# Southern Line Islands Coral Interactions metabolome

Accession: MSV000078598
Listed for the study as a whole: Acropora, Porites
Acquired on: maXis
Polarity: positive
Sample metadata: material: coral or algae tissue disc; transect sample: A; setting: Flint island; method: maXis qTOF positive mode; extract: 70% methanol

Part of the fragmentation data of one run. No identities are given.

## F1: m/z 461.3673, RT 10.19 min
mz,intensity
121.098,39
179.106,41
191.035,37
191.112,39
212.078,39
217.069,43
249.174,35
251.124,39
283.264,37
333.252,38
347.151,34
371.239,39
373.305,38
378.189,34
389.240,38
393.269,34
394.193,34
395.249,34
401.218,39
401.318,34
405.267,35
407.216,36
408.297,34
419.310,36
457.294,34
459.261,54
459.341,34
461.363,100

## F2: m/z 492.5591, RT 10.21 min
mz,intensity
109.100,94
116.055,100
123.066,84
143.070,61
163.148,81
172.112,69
175.014,72
184.903,58
190.979,59
195.060,77
207.142,64
262.153,61
278.178,66
293.183,73
295.051,64
306.113,70
313.201,59
315.799,59
376.321,62
377.217,69
403.341,59
405.330,62
407.244,61
418.209,62
435.250,61
445.272,59
445.365,64
482.416,62

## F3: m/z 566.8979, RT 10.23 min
mz,intensity
123.119,19
135.113,12
158.962,37
205.153,13
207.210,12
226.952,100
227.961,15
228.953,12
237.184,13
250.179,12
263.120,11
309.163,12
313.197,13
353.245,12
354.301,12
368.294,11
379.169,11
490.342,11
493.229,11
501.302,15
502.488,11
506.390,13
563.352,14
563.380,18
564.366,18
564.859,13
565.345,14
565.371,21

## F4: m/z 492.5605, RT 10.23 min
mz,intensity
105.067,59
139.077,69
150.973,59
153.088,63
167.065,59
167.145,60
200.955,60
226.950,69
236.091,62
237.102,62
303.257,65
347.156,63
351.211,63
390.242,63
403.316,71
409.797,63
413.168,87
419.259,60
451.298,77
459.260,100
470.261,60
474.295,65
489.287,66
489.318,63
489.378,65
489.911,63
490.301,85
490.466,60

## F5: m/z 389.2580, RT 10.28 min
mz,intensity
126.972,9
136.112,12
142.129,10
149.025,9
158.990,9
174.115,10
178.116,13
178.982,10
185.081,12
191.064,9
191.240,8
193.092,10
239.812,8
251.114,12
253.138,9
269.248,10
283.152,8
293.135,12
301.163,9
311.193,9
319.143,8
319.168,9
325.162,9
329.255,10
333.212,10
343.118,12
387.221,9
389.253,100

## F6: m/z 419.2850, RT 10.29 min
mz,intensity
111.080,33
153.095,32
158.967,28
177.087,35
191.067,27
207.133,30
226.958,27
250.907,27
251.122,33
263.185,41
275.162,30
276.146,29
278.111,29
279.159,27
285.145,33
292.134,31
297.287,31
306.206,27
330.178,29
349.206,30
359.260,28
360.268,53
361.218,31
371.253,33
417.135,29
417.199,46
417.254,100
417.315,47

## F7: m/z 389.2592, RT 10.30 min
mz,intensity
120.060,49
123.044,53
126.139,71
135.002,50
147.119,49
149.020,56
177.090,54
179.063,60
189.108,69
195.102,53
201.122,53
241.062,56
251.122,67
266.086,50
273.148,51
275.119,54
277.146,79
278.809,53
283.152,64
305.131,51
330.322,56
331.274,68
332.147,56
333.175,53
371.283,62
373.180,68
387.239,94
387.288,100

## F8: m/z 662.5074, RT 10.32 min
mz,intensity
128.138,4
171.072,4
216.937,5
226.952,9
279.158,4
291.207,6
295.182,4
319.225,5
320.861,5
321.867,6
339.981,4
355.280,5
365.181,4
373.234,5
407.211,5
419.284,5
438.245,5
461.276,5
488.683,5
500.951,5
540.480,5
550.372,12
659.431,7
659.487,6
659.528,4
660.486,8
660.544,5
662.498,100

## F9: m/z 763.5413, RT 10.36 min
mz,intensity
182.156,10
184.081,12
205.156,10
216.924,19
226.952,33
239.094,11
253.116,10
266.158,10
281.047,10
281.077,12
295.116,10
352.058,10
352.903,14
382.417,13
395.216,10
404.826,10
415.028,11
418.466,10
425.190,10
466.546,15
475.274,11
480.556,10
505.119,13
606.439,10
759.552,10
760.566,16
761.531,19
763.534,100

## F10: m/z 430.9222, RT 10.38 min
mz,intensity
90.980,31
123.080,15
158.964,100
163.110,14
206.186,15
211.137,21
223.092,19
226.951,36
261.110,14
263.127,15
285.267,15
311.300,46
313.166,16
315.163,16
331.209,15
335.256,22
345.245,16
345.274,14
372.220,15
373.238,14
376.240,14
403.249,14
405.334,15
415.287,16
429.200,27
429.304,19
429.316,14
429.343,53

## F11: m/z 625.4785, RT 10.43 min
mz,intensity
48.981,18
60.978,17
125.135,17
137.062,19
139.075,17
151.080,17
158.962,45
181.050,79
182.051,29
195.067,19
207.068,18
209.077,53
213.078,87
214.078,28
216.923,33
225.073,29
226.953,54
235.058,39
253.070,100
270.984,36
309.132,18
395.212,20
469.257,21
495.327,21
521.665,19
575.882,18
622.418,26
623.382,25

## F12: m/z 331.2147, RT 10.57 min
mz,intensity
123.047,14
152.152,28
153.175,9
199.020,16
229.117,23
235.130,17
269.128,18
273.195,27
277.223,33
291.163,20
329.231,20
331.213,100

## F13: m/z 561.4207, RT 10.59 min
mz,intensity
94.064,20
143.104,18
158.971,19
163.148,18
178.168,18
185.139,23
225.080,19
226.947,28
228.963,18
271.094,18
279.159,23
279.195,19
281.201,18
315.178,18
337.161,31
385.278,18
422.511,24
449.291,100
462.368,20
487.370,21
493.391,57
503.394,18
527.310,19
558.494,21
559.385,23
559.418,29
559.466,28
559.529,20

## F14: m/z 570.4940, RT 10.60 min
mz,intensity
122.102,4
158.966,9
165.058,4
189.018,4
194.089,4
207.168,5
226.952,11
234.892,5
237.112,4
253.186,4
279.169,4
289.099,5
289.150,6
299.196,4
301.189,4
305.143,4
330.193,5
396.421,4
421.195,4
463.302,5
493.549,5
513.431,6
515.435,5
567.339,5
568.376,5
568.450,5
568.495,5
570.488,100

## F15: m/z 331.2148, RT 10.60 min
mz,intensity
123.012,16
128.951,18
135.068,7
144.103,18
157.114,14
177.096,13
181.793,13
197.107,15
205.128,14
225.143,21
240.276,18
268.264,13
274.144,13
275.146,8
302.164,16
312.220,16
329.275,16
331.211,100

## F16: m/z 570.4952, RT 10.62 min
mz,intensity
95.086,31
122.011,23
149.091,21
154.154,23
155.085,23
161.057,22
190.136,23
200.956,24
226.927,34
226.951,100
263.124,24
277.147,24
277.180,28
279.122,23
279.205,21
288.128,24
290.274,21
301.067,24
314.185,25
329.166,21
389.288,23
446.277,21
459.359,24
503.306,22
506.257,21
509.396,32
519.327,23
568.593,23

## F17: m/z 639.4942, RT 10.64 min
mz,intensity
133.071,9
150.106,8
158.963,9
161.058,11
172.036,7
177.088,11
179.068,10
180.085,9
190.117,7
192.138,11
197.079,11
207.063,20
225.075,100
226.074,13
226.955,9
227.954,10
228.963,9
241.084,7
243.087,11
264.122,13
284.276,15
497.381,11
500.488,7
570.485,28
571.490,9
573.430,7
637.410,16
639.499,11

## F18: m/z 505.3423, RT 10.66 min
mz,intensity
135.123,13
137.101,12
140.148,12
149.064,12
151.149,15
158.960,17
167.068,11
220.115,13
235.127,12
249.146,13
319.201,12
349.270,12
372.213,11
393.249,12
395.157,13
417.315,11
446.286,12
453.789,15
457.281,13
485.389,12
489.244,12
502.427,30
503.244,15
503.290,25
503.309,32
503.388,21
503.816,12
505.336,100

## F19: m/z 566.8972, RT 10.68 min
mz,intensity
110.052,6
140.089,8
158.963,46
193.120,6
207.139,6
226.951,100
227.950,6
227.960,8
240.967,7
255.159,10
261.252,6
281.140,6
283.113,6
294.950,6
295.115,7
409.294,6
417.290,8
429.316,6
497.322,7
532.847,7
562.346,8
563.379,13
563.406,11
564.387,10
564.456,8
564.612,9
565.313,9
565.359,14

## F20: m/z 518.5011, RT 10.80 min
mz,intensity
133.099,8
139.077,9
158.973,11
205.113,8
215.240,8
243.141,8
247.095,9
250.257,13
256.263,12
262.253,100
263.254,22
273.106,8
280.267,34
281.265,12
309.167,8
321.173,11
362.284,8
403.213,8
403.281,10
403.335,14
422.252,8
449.267,8
459.334,9
501.490,9
515.446,23
515.985,9
516.369,9
516.463,18

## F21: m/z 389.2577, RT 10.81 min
mz,intensity
121.061,10
123.115,14
133.962,12
149.024,14
188.985,21
211.091,12
251.112,10
261.149,12
269.722,11
271.142,16
279.145,15
283.139,10
291.193,10
301.174,10
303.188,9
319.221,10
328.206,10
329.245,18
331.154,10
334.197,10
341.193,10
342.198,12
354.654,12
386.450,10
387.192,11
387.230,32
387.274,12
389.253,100

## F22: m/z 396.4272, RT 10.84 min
mz,intensity
109.100,5
111.870,7
123.113,6
125.093,5
135.125,6
140.152,9
144.143,9
154.164,7
155.166,6
158.152,21
158.173,11
172.170,95
173.172,14
186.184,11
190.183,7
190.990,8
208.103,6
235.090,7
243.188,10
249.039,8
253.154,5
259.127,7
284.283,5
286.148,6
337.129,6
337.922,8
365.117,8
396.422,100

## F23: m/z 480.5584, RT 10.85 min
mz,intensity
95.084,17
109.100,18
137.134,19
163.074,16
165.129,16
172.117,23
207.154,20
228.241,18
231.064,18
250.117,23
251.138,16
259.165,21
279.112,17
285.022,43
293.126,16
327.990,28
369.212,22
373.254,15
381.960,16
394.291,19
415.398,19
417.457,16
432.345,17
473.523,15
477.303,22
477.407,21
478.232,24
480.552,100

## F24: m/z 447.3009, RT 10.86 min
mz,intensity
91.059,46
107.087,33
163.158,40
177.088,42
219.127,33
235.118,43
235.166,42
236.089,56
255.802,38
265.175,46
272.147,31
289.207,32
291.194,38
293.140,40
306.165,34
309.189,58
323.310,33
328.192,35
347.220,34
353.224,34
385.320,58
387.303,45
399.238,36
399.267,39
424.091,35
445.276,100
445.329,45
445.365,36

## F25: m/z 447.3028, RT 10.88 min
mz,intensity
107.968,58
108.077,44
123.042,62
169.047,55
174.935,42
259.165,46
262.195,44
263.124,45
265.068,55
275.172,47
312.297,50
316.896,44
318.162,46
331.187,46
333.160,50
333.219,67
343.015,55
344.702,47
373.296,45
381.287,42
382.216,50
387.895,65
399.230,49
429.254,41
445.217,42
445.285,59
445.319,100
445.369,86

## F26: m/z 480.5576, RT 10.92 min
mz,intensity
106.955,86
109.064,71
119.085,72
124.111,69
130.160,76
133.093,64
135.039,86
135.123,84
142.155,64
172.112,88
179.135,88
193.083,81
203.182,72
229.104,76
253.150,64
257.252,83
270.314,64
307.242,100
359.279,76
363.232,91
364.165,64
407.187,88
420.258,88
420.323,69
431.268,84
477.240,86
478.277,88
479.033,67

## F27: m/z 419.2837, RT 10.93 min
mz,intensity
123.042,28
142.062,26
177.087,29
183.059,24
193.089,28
207.090,28
229.831,24
235.123,32
247.132,28
265.136,25
266.148,27
267.129,25
281.170,25
285.142,26
291.223,29
293.129,44
298.290,36
303.232,28
329.194,41
349.243,29
361.239,25
361.266,28
377.271,30
392.376,25
399.301,25
401.185,26
417.265,100
417.278,35

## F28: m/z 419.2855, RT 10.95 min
mz,intensity
123.040,33
166.095,34
171.061,58
177.101,33
179.109,43
206.052,34
219.135,35
223.092,33
240.986,38
247.136,43
283.267,36
290.209,38
293.139,68
319.101,35
319.186,31
331.263,32
333.259,41
351.270,31
355.224,38
360.208,32
361.232,33
363.221,34
364.128,31
370.291,34
401.433,32
417.268,100
417.332,59
417.371,32

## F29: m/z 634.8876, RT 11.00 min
mz,intensity
87.958,8
121.059,8
158.966,12
162.011,9
194.094,8
223.092,8
226.951,100
227.960,15
249.227,8
270.987,8
273.191,9
279.151,10
291.207,7
294.941,14
335.215,8
361.168,9
364.269,8
380.363,11
381.287,8
384.172,8
385.168,9
389.299,8
393.153,7
421.226,8
518.407,8
565.361,8
598.895,9
632.519,10

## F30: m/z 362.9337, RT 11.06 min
mz,intensity
119.011,19
158.964,58
162.102,24
198.130,21
205.118,21
211.093,20
219.138,25
223.166,19
226.950,77
228.971,25
233.116,27
251.121,19
257.051,22
263.162,19
272.185,20
275.121,20
284.074,24
291.101,20
293.173,22
295.123,22
305.209,22
316.921,19
318.212,20
360.917,19
361.162,54
361.230,58
361.271,100
361.308,29

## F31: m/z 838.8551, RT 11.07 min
mz,intensity
133.023,16
136.115,14
158.965,15
179.148,18
214.050,14
226.948,34
227.958,13
228.201,17
286.191,14
290.141,15
362.920,64
364.921,22
367.221,12
383.255,12
430.914,100
431.916,13
431.939,15
431.996,12
433.221,14
443.283,12
466.294,12
494.562,19
498.902,22
499.910,12
503.394,15
566.887,17
652.230,13
678.934,15

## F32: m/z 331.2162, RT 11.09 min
mz,intensity
105.069,64
108.081,76
111.078,80
119.083,96
129.993,100
147.114,52
174.057,88
177.124,60
200.854,70
215.129,60
219.103,92
248.137,68
255.156,74
261.145,62
264.138,62
267.067,52
273.132,60
289.104,60
290.168,70
311.172,60
329.190,64

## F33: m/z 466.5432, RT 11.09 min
mz,intensity
137.054,55
158.090,51
190.097,59
195.094,63
198.169,60
203.108,64
207.067,56
209.091,56
217.083,56
226.950,54
235.106,64
239.092,67
244.947,55
265.134,65
265.958,59
266.158,59
277.285,53
293.180,62
313.197,54
331.167,59
333.204,100
355.156,51
371.295,59
385.300,60
399.278,51
424.266,60
463.304,88
464.307,90

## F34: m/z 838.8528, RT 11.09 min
mz,intensity
173.158,23
225.064,18
226.949,90
227.021,29
236.137,19
257.175,20
273.188,22
287.965,19
293.121,23
325.744,19
334.214,22
335.894,25
362.923,73
387.244,21
416.180,22
430.908,100
432.922,23
442.216,22
445.255,20
494.563,35
498.890,34
503.225,25
504.896,20
566.885,55
567.260,25
568.432,31
626.416,22
775.522,28

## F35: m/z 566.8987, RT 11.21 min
mz,intensity
77.898,6
90.979,6
104.945,7
137.022,7
158.963,56
221.155,6
225.019,6
226.107,6
226.952,100
228.957,10
235.013,8
235.129,6
267.158,6
292.961,6
294.175,6
304.196,8
312.194,6
343.169,6
430.161,6
505.347,11
519.403,6
563.376,12
564.313,6
564.381,11
564.436,6
564.574,6
565.275,13
565.362,17

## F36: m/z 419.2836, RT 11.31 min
mz,intensity
123.040,50
129.109,67
158.970,46
163.092,51
171.062,46
221.052,60
221.123,55
223.084,57
223.158,52
249.105,49
251.132,49
263.141,49
264.127,58
269.259,70
277.174,48
277.214,45
295.188,49
303.137,63
308.196,51
353.097,49
355.180,69
371.235,48
378.247,46
410.017,62
416.429,100
417.247,99
417.301,67
417.361,49

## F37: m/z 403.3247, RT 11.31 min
mz,intensity
95.084,22
123.042,19
132.103,18
149.120,21
164.083,17
206.104,24
224.096,21
275.127,18
283.265,100
283.299,18
284.268,40
287.146,18
305.244,23
317.195,21
332.218,20
344.264,20
345.128,21
345.206,17
345.243,19
347.196,23
347.261,18
355.206,23
359.733,20
385.153,19
401.239,19
401.276,21
401.308,18
403.325,28

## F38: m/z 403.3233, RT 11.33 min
mz,intensity
123.093,25
135.007,25
148.935,27
151.039,28
191.108,31
194.083,23
207.062,23
235.099,29
245.115,23
271.155,23
273.139,27
276.329,26
283.260,100
285.142,24
291.224,28
292.165,23
310.316,24
313.203,28
320.196,29
324.165,23
328.191,25
331.204,43
335.209,24
337.201,25
344.229,26
357.230,24
387.248,28
401.298,28

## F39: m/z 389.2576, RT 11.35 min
mz,intensity
116.049,45
121.103,44
131.960,85
142.063,65
153.083,45
161.060,52
161.130,43
178.985,44
179.103,44
184.979,62
189.111,55
194.117,49
224.092,52
255.153,43
261.150,56
270.255,51
277.113,47
301.178,44
319.161,43
321.130,45
321.170,57
331.169,100
333.233,49
335.180,48
342.187,44
347.149,66
387.245,93
387.276,47

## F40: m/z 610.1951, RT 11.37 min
mz,intensity
147.067,9
149.045,15
221.088,30
225.051,7
226.951,7
239.097,22
241.095,8
266.999,11
268.994,6
270.980,6
281.050,19
282.053,7
285.009,18
286.007,10
287.001,8
299.062,33
300.059,7
303.017,7
355.070,100
356.072,43
357.071,19
400.980,8
402.983,8
415.038,15
416.037,8
417.039,7
418.994,8
489.052,13

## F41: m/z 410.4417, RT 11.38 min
mz,intensity
119.018,19
123.120,15
138.063,14
140.969,18
158.154,100
158.964,15
159.157,27
172.167,29
174.094,18
183.057,14
221.111,14
224.063,17
249.149,17
252.126,14
263.146,19
274.117,15
279.192,15
291.153,17
315.252,18
329.166,15
343.130,16
345.104,14
345.239,16
354.167,18
371.153,24
407.248,18
407.305,15
408.229,14

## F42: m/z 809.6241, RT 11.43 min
mz,intensity
48.917,26
126.128,22
130.161,28
150.130,23
215.129,22
226.949,51
263.095,25
270.974,33
302.142,23
307.076,34
324.187,23
335.223,37
336.931,22
337.208,22
403.229,23
425.181,25
430.917,33
463.298,26
519.363,36
546.845,28
605.375,24
672.396,22
704.556,24
805.582,22
806.525,24
806.604,37
807.581,29
809.626,100

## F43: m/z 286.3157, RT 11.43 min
mz,intensity
105.000,46
117.050,41
133.101,47
145.089,33
146.059,59
151.093,47
154.062,38
157.021,42
158.115,47
175.057,77
184.108,49
184.238,17
185.119,48
186.059,100
186.128,20
188.069,35
189.138,62
198.974,33
201.108,43
208.108,20
212.156,51
230.120,51
240.227,59
254.124,43
284.321,47

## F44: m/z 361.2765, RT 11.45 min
mz,intensity
90.975,52
115.075,36
120.075,32
121.083,27
123.116,32
134.098,29
135.040,44
147.001,44
148.171,36
157.098,35
158.965,100
188.151,40
203.162,32
206.089,30
221.120,38
226.951,56
227.021,30
240.129,33
247.167,35
257.086,28
301.160,27
303.193,55
305.166,30
317.176,33
333.164,32
345.242,32
359.228,29
361.274,30

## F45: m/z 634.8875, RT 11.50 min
mz,intensity
158.966,21
167.176,7
215.127,6
223.009,8
226.953,100
263.189,7
299.164,6
301.019,6
305.170,6
305.264,8
332.213,7
349.181,12
362.933,9
387.245,6
429.358,6
488.261,7
488.961,6
495.252,7
495.846,6
499.456,6
501.000,6
504.311,6
547.284,6
594.525,7
614.090,8
631.494,10
632.119,6
633.385,10

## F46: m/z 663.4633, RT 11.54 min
mz,intensity
90.989,12
135.000,14
138.028,14
226.949,20
227.952,12
253.962,13
317.194,13
332.674,14
335.227,13
362.941,12
395.178,15
408.257,15
439.203,29
461.326,13
471.108,13
475.365,14
495.266,68
496.268,46
547.372,16
551.325,100
552.331,71
595.564,13
607.307,13
607.390,98
608.396,49
610.397,15
660.383,16
660.439,17

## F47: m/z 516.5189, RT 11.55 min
mz,intensity
107.965,60
158.964,75
175.948,50
195.105,45
207.196,60
226.951,62
235.102,43
261.114,42
271.169,42
275.093,41
291.115,46
311.109,47
381.172,48
381.233,52
387.272,45
399.211,48
429.236,41
451.240,68
454.327,47
460.362,48
494.336,47
499.411,48
513.349,51
513.438,48
514.336,52
514.397,74
514.537,43
516.519,100

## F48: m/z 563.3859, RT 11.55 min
mz,intensity
90.980,8
109.098,8
158.964,39
165.086,8
179.072,8
226.950,100
227.956,8
235.132,11
243.119,8
245.078,8
289.095,7
293.172,7
349.193,8
385.144,8
419.252,9
439.166,10
448.757,8
495.217,8
505.317,8
509.267,8
560.463,12
560.500,8
561.323,21
561.363,29
561.434,16
561.475,8
561.870,9
563.379,56

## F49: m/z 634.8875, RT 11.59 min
mz,intensity
45.063,7
117.097,9
158.915,7
158.965,22
186.104,7
202.196,7
204.043,7
226.951,100
227.953,11
235.084,8
251.122,7
260.175,9
263.131,7
291.227,10
361.123,7
364.937,10
365.131,7
373.127,7
449.250,7
464.222,8
568.437,9
571.535,7
581.479,7
598.408,9
613.522,11
631.485,8
632.320,9
632.456,12

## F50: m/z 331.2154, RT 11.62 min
mz,intensity
89.961,13
115.985,17
117.070,26
119.081,19
157.089,25
158.963,22
172.120,19
213.236,30
233.083,22
241.078,11
243.088,16
244.284,19
261.126,22
268.260,23
273.175,27
280.763,19
282.922,19
287.159,16
291.088,28
329.187,19
331.212,100

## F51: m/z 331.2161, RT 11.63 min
mz,intensity
93.066,80
114.849,13
131.086,91
155.067,98
164.113,76
166.059,100
171.869,72
177.029,91
177.146,70
222.130,67
230.196,76
243.060,76
261.139,39
263.124,54
268.263,80
273.168,76
275.162,52
284.111,72
326.682,91
